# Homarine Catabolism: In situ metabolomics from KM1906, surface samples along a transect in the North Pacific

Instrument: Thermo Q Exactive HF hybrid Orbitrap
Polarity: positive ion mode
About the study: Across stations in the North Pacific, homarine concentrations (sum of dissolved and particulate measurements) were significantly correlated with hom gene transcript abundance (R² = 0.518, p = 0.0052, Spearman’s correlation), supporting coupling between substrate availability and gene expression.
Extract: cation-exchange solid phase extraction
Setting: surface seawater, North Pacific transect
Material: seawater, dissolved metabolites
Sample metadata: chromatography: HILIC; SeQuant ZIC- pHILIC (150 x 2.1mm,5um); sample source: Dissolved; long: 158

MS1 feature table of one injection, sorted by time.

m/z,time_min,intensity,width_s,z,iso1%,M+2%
208.181,6.54,2.2e4,63,-,-,-
179.064,6.54,1.9e4,38,-,-,-
129.102,6.55,2.2e4,76,-,-,-
267.960,6.55,2.0e4,41,-,-,-
111.081,6.55,1.7e4,8,-,-,-
315.301,6.57,4.5e4,53,-,-,-
133.097,6.57,2.0e4,30,-,-,-
191.053,6.57,2.0e4,37,-,-,-
269.958,6.57,1.9e4,38,-,-,-
213.160,6.57,1.7e4,71,-,-,-
126.128,6.57,1.6e4,19,-,-,-
141.034,6.58,4.2e4,32,-,-,-
202.061,6.58,1.7e4,21,-,-,-
181.061,6.60,2.2e4,27,-,-,-
227.201,6.60,1.9e4,35,-,-,-
230.916,6.60,1.7e4,20,-,-,-
261.143,6.60,1.6e4,43,-,-,-
216.159,6.60,1.6e4,8,-,-,-
112.112,6.60,1.6e4,7,-,-,-
330.264,6.62,2.1e4,39,-,-,-
261.121,6.63,6.9e4,160,-,-,-
127.087,6.63,3.1e4,88,-,-,-
469.939,6.63,1.7e4,17,-,-,-
82.066,6.63,1.7e4,53,-,-,-
137.046,6.65,5.1e4,31,-,-,-
250.086,6.65,1.7e4,30,-,-,-
156.102,6.65,1.7e4,16,-,-,-
84.058,6.66,2.9e4,25,-,-,-
312.229,6.68,2.1e4,78,-,-,-
194.997,6.68,1.5e4,17,-,-,-
181.014,6.69,2.2e4,10,-,-,-
158.096,6.69,1.6e4,21,-,-,-
205.061,6.72,2.2e4,41,-,-,-
110.060,6.72,1.8e4,34,-,-,-
242.045,6.74,2.2e4,40,-,-,-
142.086,6.74,2.2e4,45,-,-,-
366.373,6.74,1.8e4,12,-,-,-
198.113,6.74,1.6e4,26,-,-,-
160.097,6.76,1.9e4,22,-,-,-
339.088,6.76,1.8e4,12,-,-,-
188.966,6.77,5.9e4,24,-,-,-
190.964,6.77,5.6e4,25,-,-,-
141.066,6.77,3.0e4,26,-,-,-
226.211,6.77,2.1e4,76,-,-,-
275.175,6.77,1.7e4,16,-,-,-
132.121,6.77,1.6e4,40,-,-,-
164.067,6.79,1.6e4,20,-,-,-
106.066,6.83,2.6e4,19,-,-,-
115.076,6.83,1.8e4,40,-,-,-
217.061,6.85,5.5e4,49,-,-,-
96.056,6.85,4.4e4,12,-,-,-
85.051,6.85,2.8e4,10,-,-,-
123.055,6.85,2.3e4,20,-,-,-
97.051,6.85,2.2e4,12,-,-,-
105.034,6.85,1.8e4,74,-,-,-
113.046,6.85,1.7e4,7,-,-,-
457.069,6.86,3.3e4,20,-,-,-
110.072,6.86,3.2e4,33,-,-,-
120.056,6.86,3.1e4,20,-,-,-
70.041,6.86,1.9e4,14,-,-,-
136.076,6.86,1.7e4,13,-,-,-
227.349,6.86,1.7e4,44,-,-,-
137.057,6.86,1.5e4,8,-,-,-
269.057,6.88,3.7e4,26,-,-,-
144.102,6.88,3.3e4,27,-,-,-
101.108,6.88,2.7e4,83,-,-,-
98.090,6.88,2.1e4,4,-,-,-
208.118,6.88,1.8e4,20,-,-,-
142.004,6.88,1.7e4,67,-,-,-
171.185,6.88,1.6e4,6,-,-,-
136.062,6.88,1.5e4,41,-,-,-
180.066,6.89,2.9e4,11,-,-,-
239.095,6.91,2.4e4,27,-,-,-
128.144,6.91,2.1e4,50,-,-,-
144.081,6.91,1.8e4,20,-,-,-
190.061,6.91,1.5e4,13,-,-,-
118.052,6.93,5.6e4,8,-,-,-
152.071,6.93,2.9e4,32,-,-,-
170.118,6.93,2.2e4,56,-,-,-
78.956,6.93,1.5e4,12,-,-,-
154.050,6.94,5.2e4,49,-,-,-
101.079,6.94,2.1e4,36,-,-,-
170.154,6.94,2.0e4,11,-,-,-
251.985,6.94,1.9e4,36,-,-,-
143.107,6.94,1.6e4,30,-,-,-
117.066,6.94,1.6e4,8,-,-,-
141.983,6.94,1.6e4,29,-,-,-
245.981,6.96,7.6e4,23,-,-,-
285.973,6.96,3.0e4,21,-,-,-
152.128,6.96,2.7e4,11,-,-,-
109.076,6.96,2.6e4,41,-,-,-
179.045,6.96,2.5e4,30,-,-,-
68.050,6.96,2.4e4,35,-,-,-
278.212,6.96,1.8e4,11,-,-,-
468.973,6.96,1.7e4,10,-,-,-
211.169,6.96,1.6e4,15,-,-,-
162.112,6.97,3.8e4,25,-,-,-
121.040,6.97,3.7e4,20,-,-,-
198.149,6.97,2.1e4,26,-,-,-
330.958,6.97,1.7e4,8,-,-,-
115.087,6.97,1.6e4,10,-,-,-
240.232,6.97,1.6e4,22,-,-,-
199.049,6.99,1.8e4,24,-,-,-
84.081,6.99,1.8e4,32,-,-,-
174.113,7.00,1.9e4,67,-,-,-
319.055,7.00,1.9e4,21,-,-,-
153.077,7.00,1.6e4,65,-,-,-
230.175,7.00,1.6e4,7,-,-,-
264.159,7.00,1.6e4,9,-,-,-
111.081,7.00,1.6e4,21,-,-,-
116.051,7.02,7.9e4,21,-,-,-
233.089,7.02,5.5e4,17,-,-,-
148.039,7.02,2.6e4,48,-,-,-
239.965,7.02,2.5e4,19,-,-,-
117.102,7.02,2.4e4,93,-,-,-
432.238,7.02,1.9e4,18,-,-,-
126.091,7.02,1.8e4,73,-,-,-
126.053,7.02,1.8e4,12,-,-,-
154.086,7.03,2.3e4,48,-,-,-
126.074,7.03,2.2e4,26,-,-,-
262.144,7.03,2.0e4,13,-,-,-
261.143,7.03,1.7e4,7,-,-,-
537.166,7.03,1.6e4,10,-,-,-
388.212,7.05,1.9e4,7,-,-,-
71.050,7.05,1.5e4,22,-,-,-
165.139,7.06,2.1e4,34,-,-,-
234.134,7.06,2.0e4,73,-,-,-
180.057,7.06,2.0e4,6,-,-,-
475.298,7.06,1.8e4,15,-,-,-
125.096,7.08,2.0e4,6,-,-,-
243.055,7.08,1.9e4,75,-,-,-
239.128,7.08,1.9e4,16,-,-,-
69.045,7.09,2.9e4,49,-,-,-
158.081,7.09,2.8e4,17,-,-,-
145.097,7.09,1.9e4,39,-,-,-
244.263,7.09,1.8e4,7,-,-,-
112.051,7.11,7.9e4,27,-,-,-
382.130,7.11,2.5e4,19,-,-,-
340.348,7.11,2.0e4,31,-,-,-
456.883,7.11,1.8e4,24,-,-,-
230.916,7.13,1.9e4,10,-,-,-
226.107,7.14,1.9e4,10,-,-,-
330.264,7.14,1.7e4,6,-,-,-
258.040,7.16,3.1e4,20,-,-,-
97.065,7.16,2.6e4,35,-,-,-
190.069,7.16,2.6e4,21,-,-,-
314.147,7.16,2.5e4,79,-,-,-
157.097,7.16,2.4e4,19,-,-,-
100.040,7.16,1.6e4,80,-,-,-
144.081,7.16,1.6e4,7,-,-,-
212.033,7.17,4.0e4,34,-,-,-
180.044,7.17,3.2e4,27,-,-,-
357.099,7.17,3.1e4,11,-,-,-
322.910,7.17,2.7e4,19,-,-,-
243.207,7.17,2.3e4,6,-,-,-
179.064,7.17,2.2e4,11,-,-,-
214.984,7.17,1.8e4,26,-,-,-
84.058,7.19,3.1e4,33,-,-,-
191.128,7.19,2.5e4,24,-,-,-
110.060,7.19,2.0e4,5,-,-,-
171.186,7.19,1.7e4,5,-,-,-
164.067,7.20,2.3e4,11,-,-,-
198.185,7.20,2.3e4,14,-,-,-
186.149,7.20,2.2e4,26,-,-,-
170.154,7.20,1.8e4,6,-,-,-
155.118,7.22,1.6e4,6,-,-,-
142.080,7.23,5.8e4,26,-,-,-
88.051,7.23,3.8e4,167,-,-,-
204.065,7.23,3.2e4,23,-,-,-
199.054,7.23,2.8e4,45,-,-,-
104.107,7.23,2.6e4,63,-,-,-
193.002,7.25,3.8e4,109,-,-,-
178.986,7.25,3.8e4,46,-,-,-
98.091,7.25,3.1e4,26,-,-,-
152.128,7.25,2.8e4,5,-,-,-
151.112,7.25,2.6e4,33,-,-,-
122.097,7.26,3.8e4,37,-,-,-
159.030,7.26,3.6e4,16,-,-,-
63.064,7.26,3.3e4,24,-,-,-
127.075,7.26,2.3e4,45,-,-,-
88.113,7.28,6.7e4,235,-,-,-
216.095,7.28,3.8e4,5,-,-,-
193.095,7.28,3.8e4,26,-,-,-
60.058,7.28,3.5e4,59,-,-,-
156.991,7.28,3.1e4,14,-,-,-
382.130,7.28,2.9e4,4,-,-,-
329.280,7.29,4.5e4,88,-,-,-
90.916,7.29,3.2e4,22,-,-,-
77.039,7.29,3.1e4,36,-,-,-
211.108,7.29,2.8e4,17,-,-,-
108.927,7.29,2.4e4,22,-,-,-
136.051,7.31,4.1e4,20,-,-,-
120.093,7.31,3.6e4,23,-,-,-
117.139,7.31,3.4e4,32,-,-,-
178.050,7.31,3.1e4,20,-,-,-
181.140,7.31,2.4e4,8,-,-,-
125.107,7.32,5.6e4,175,-,-,-
335.978,7.32,5.3e4,91,-,-,-
174.055,7.32,5.3e4,42,-,-,-
180.383,7.32,4.8e4,16,-,-,-
112.040,7.32,4.1e4,15,-,-,-
171.138,7.32,3.5e4,72,-,-,-
150.027,7.32,3.2e4,14,-,-,-
112.087,7.32,3.2e4,71,-,-,-
234.918,7.32,3.1e4,19,-,-,-
225.134,7.32,2.6e4,9,-,-,-
157.097,7.32,2.2e4,4,-,-,-
165.988,7.34,8.4e4,17,-,-,-
199.127,7.34,6.9e4,15,-,-,-
191.164,7.34,5.6e4,24,-,-,-
103.087,7.34,4.3e4,158,-,-,-
163.001,7.34,4.1e4,16,-,-,-
148.097,7.34,3.5e4,15,-,-,-
239.065,7.34,3.3e4,34,-,-,-
140.143,7.35,2.8e4,18,-,-,-
100.937,7.37,7.6e4,24,-,-,-
181.643,7.37,4.5e4,23,-,-,-
172.097,7.37,4.4e4,31,-,-,-
139.988,7.37,4.2e4,271,-,-,-
104.969,7.37,3.2e4,15,-,-,-
145.995,7.37,3.0e4,8,-,-,-
213.093,7.37,2.4e4,39,-,-,-
354.051,7.38,6.3e4,230,-,-,-
115.948,7.38,4.7e4,20,-,-,-
93.045,7.38,4.1e4,44,-,-,-
150.964,7.38,3.7e4,15,-,-,-
288.290,7.38,2.5e4,16,-,-,-
135.011,7.38,2.3e4,15,-,-,-
136.994,7.40,4.3e4,22,-,-,-
99.092,7.40,3.0e4,47,-,-,-
155.154,7.41,2.7e4,19,-,-,-
286.117,7.41,2.6e4,5,-,-,-
128.107,7.41,2.2e4,6,-,-,-
109.076,7.43,2.7e4,37,-,-,-
227.348,7.44,4.1e4,13,-,-,-
354.099,7.44,3.9e4,27,-,-,-
175.072,7.44,2.9e4,21,-,-,-
126.066,7.44,2.6e4,19,-,-,-
158.137,7.44,2.6e4,23,-,-,-
166.975,7.44,2.2e4,57,-,-,-
401.887,7.44,2.2e4,11,-,-,-
71.069,7.44,2.1e4,7,-,-,-
342.107,7.44,2.0e4,9,-,-,-
172.116,7.46,8.9e4,188,-,-,-
294.076,7.46,7.3e4,20,-,-,-
126.053,7.46,2.1e4,9,-,-,-
176.139,7.47,6.1e4,19,-,-,-
312.040,7.47,5.9e4,39,-,-,-
256.059,7.47,3.3e4,72,-,-,-
181.122,7.47,3.0e4,11,-,-,-
182.153,7.47,2.8e4,13,-,-,-
197.067,7.47,2.7e4,16,-,-,-
355.935,7.47,2.6e4,47,-,-,-
148.039,7.47,2.4e4,81,-,-,-
155.054,7.49,2.8e4,18,-,-,-
155.118,7.49,2.6e4,36,-,-,-
144.077,7.49,2.6e4,16,-,-,-
242.045,7.50,3.8e4,18,-,-,-
211.108,7.50,3.2e4,22,-,-,-
66.035,7.50,2.8e4,22,-,-,-
117.755,7.50,2.7e4,15,-,-,-
456.883,7.50,2.5e4,5,-,-,-
118.419,7.50,2.4e4,10,-,-,-
262.144,7.50,1.7e4,22,-,-,-
98.090,7.52,3.2e4,14,-,-,-
158.081,7.52,3.0e4,16,-,-,-
134.102,7.52,2.6e4,21,-,-,-
445.165,7.52,2.3e4,8,-,-,-
198.128,7.52,2.0e4,12,-,-,-
119.083,7.53,8.5e4,20,-,-,-
145.986,7.53,3.3e4,17,-,-,-
84.058,7.53,2.7e4,5,-,-,-
179.064,7.53,2.2e4,79,-,-,-
126.104,7.55,3.8e4,18,-,-,-
227.343,7.55,2.9e4,22,-,-,-
251.223,7.55,2.4e4,13,-,-,-
165.139,7.55,1.8e4,9,-,-,-
286.117,7.55,1.7e4,13,-,-,-
195.088,7.56,3.6e4,221,-,-,-
166.107,7.56,3.2e4,20,-,-,-
360.181,7.56,2.3e4,47,-,-,-
231.040,7.56,2.3e4,9,-,-,-
126.092,7.56,1.8e4,25,-,-,-
131.162,7.56,1.8e4,11,-,-,-
244.264,7.56,1.6e4,20,-,-,-
151.050,7.58,7.5e4,25,-,-,-
164.092,7.58,2.7e4,28,-,-,-
209.013,7.58,2.4e4,14,-,-,-
267.960,7.58,2.3e4,15,-,-,-
106.053,7.58,2.2e4,68,-,-,-
116.053,7.58,2.2e4,63,-,-,-
680.481,7.58,2.2e4,54,-,-,-
259.996,7.60,6.5e4,21,-,-,-
430.058,7.60,3.7e4,11,-,-,-
140.107,7.60,2.5e4,55,-,-,-
269.959,7.60,2.4e4,17,-,-,-
258.962,7.60,2.1e4,11,-,-,-
140.082,7.60,2.1e4,10,-,-,-
708.512,7.60,1.9e4,24,-,-,-
85.051,7.60,1.9e4,7,-,-,-
128.071,7.61,5.0e4,5,-,-,-
289.248,7.61,1.9e4,27,-,-,-
212.165,7.61,1.8e4,11,-,-,-
198.149,7.61,1.8e4,8,-,-,-
191.045,7.64,6.3e4,16,-,-,-
204.123,7.64,3.2e4,26,-,-,-
142.061,7.64,1.7e4,21,-,-,-
251.985,7.64,1.7e4,5,-,-,-
208.170,7.64,1.6e4,13,-,-,-
537.167,7.66,2.1e4,6,-,-,-
392.935,7.66,2.0e4,13,-,-,-
402.885,7.66,1.7e4,8,-,-,-
139.075,7.66,1.7e4,23,-,-,-
89.060,7.67,2.2e4,29,-,-,-
240.952,7.67,2.0e4,18,-,-,-
239.128,7.67,1.7e4,9,-,-,-
142.086,7.67,1.6e4,12,-,-,-
142.080,7.69,5.5e4,16,-,-,-
141.034,7.69,2.9e4,15,-,-,-
145.097,7.69,1.8e4,10,-,-,-
157.170,7.69,1.6e4,7,-,-,-
133.064,7.70,1.6e4,6,-,-,-
182.081,7.72,1.8e4,12,-,-,-
137.107,7.72,1.5e4,8,-,-,-
109.065,7.73,1.5e4,11,-,-,-
138.137,7.75,4.5e4,23,-,-,-
105.045,7.75,4.0e4,163,-,-,-
113.035,7.75,2.9e4,18,-,-,-
117.111,7.75,2.0e4,13,-,-,-
456.883,7.75,1.9e4,10,-,-,-
105.069,7.75,1.7e4,22,-,-,-
246.243,7.75,1.6e4,13,-,-,-
230.065,7.75,1.5e4,24,-,-,-
212.074,7.76,8.9e4,17,-,-,-
96.056,7.76,7.0e4,7,-,-,-
120.056,7.76,5.0e4,10,-,-,-
69.045,7.76,4.9e4,10,-,-,-
85.051,7.76,4.1e4,9,-,-,-
107.061,7.76,3.9e4,14,-,-,-
137.057,7.76,3.3e4,7,-,-,-
84.057,7.76,3.3e4,16,-,-,-
144.081,7.76,2.9e4,20,-,-,-
384.358,7.76,2.3e4,84,-,-,-
98.091,7.76,2.1e4,13,-,-,-
136.076,7.76,2.1e4,29,-,-,-
202.180,7.76,1.9e4,50,-,-,-
120.081,7.76,1.8e4,19,-,-,-
136.062,7.76,1.7e4,47,-,-,-
126.078,7.76,1.6e4,8,-,-,-
158.096,7.76,1.6e4,13,-,-,-
146.081,7.78,9.0e4,21,-,-,-
234.134,7.78,2.4e4,118,-,-,-
188.128,7.78,2.3e4,30,-,-,-
110.060,7.78,2.1e4,24,-,-,-
174.113,7.78,2.1e4,28,-,-,-
84.081,7.78,2.1e4,11,-,-,-
148.097,7.78,1.9e4,18,-,-,-
159.022,7.78,1.8e4,12,-,-,-
552.871,7.78,1.6e4,7,-,-,-
170.118,7.78,1.6e4,9,-,-,-
86.097,7.80,4.1e4,23,-,-,-
99.092,7.80,2.4e4,51,-,-,-
113.071,7.80,2.3e4,54,-,-,-
284.295,7.80,1.8e4,7,-,-,-
128.107,7.81,2.0e4,61,-,-,-
188.027,7.81,1.9e4,54,-,-,-
82.066,7.81,1.8e4,24,-,-,-
313.176,7.81,1.8e4,38,-,-,-
101.079,7.83,2.2e4,39,-,-,-
125.082,7.83,2.1e4,52,-,-,-
113.046,7.83,2.1e4,20,-,-,-
132.077,7.83,1.7e4,14,-,-,-
127.050,7.84,6.0e4,9,-,-,-
111.044,7.84,5.9e4,22,-,-,-
167.045,7.84,3.8e4,18,-,-,-
191.139,7.84,3.4e4,18,-,-,-
93.138,7.86,4.3e4,26,-,-,-
199.084,7.86,3.7e4,19,-,-,-
295.058,7.86,1.9e4,15,-,-,-
141.038,7.87,8.3e4,20,-,-,-
75.094,7.87,3.3e4,15,-,-,-
68.050,7.87,1.8e4,36,-,-,-
123.055,7.89,4.4e4,25,-,-,-
186.197,7.89,2.4e4,61,-,-,-
332.185,7.89,1.9e4,36,-,-,-
230.085,7.89,1.8e4,30,-,-,-
227.345,7.89,1.8e4,27,-,-,-
135.067,7.89,1.7e4,13,-,-,-
180.102,7.89,1.5e4,21,-,-,-
117.103,7.90,2.5e4,62,-,-,-
319.055,7.90,1.6e4,26,-,-,-
115.046,7.92,3.3e4,22,-,-,-
94.029,7.92,2.2e4,17,-,-,-
179.045,7.92,2.1e4,19,-,-,-
388.212,7.92,1.8e4,16,-,-,-
183.998,7.92,1.6e4,12,-,-,-
73.040,7.92,1.6e4,18,-,-,-
162.112,7.93,2.9e4,8,-,-,-
109.040,7.93,2.4e4,18,-,-,-
243.207,7.93,1.7e4,16,-,-,-
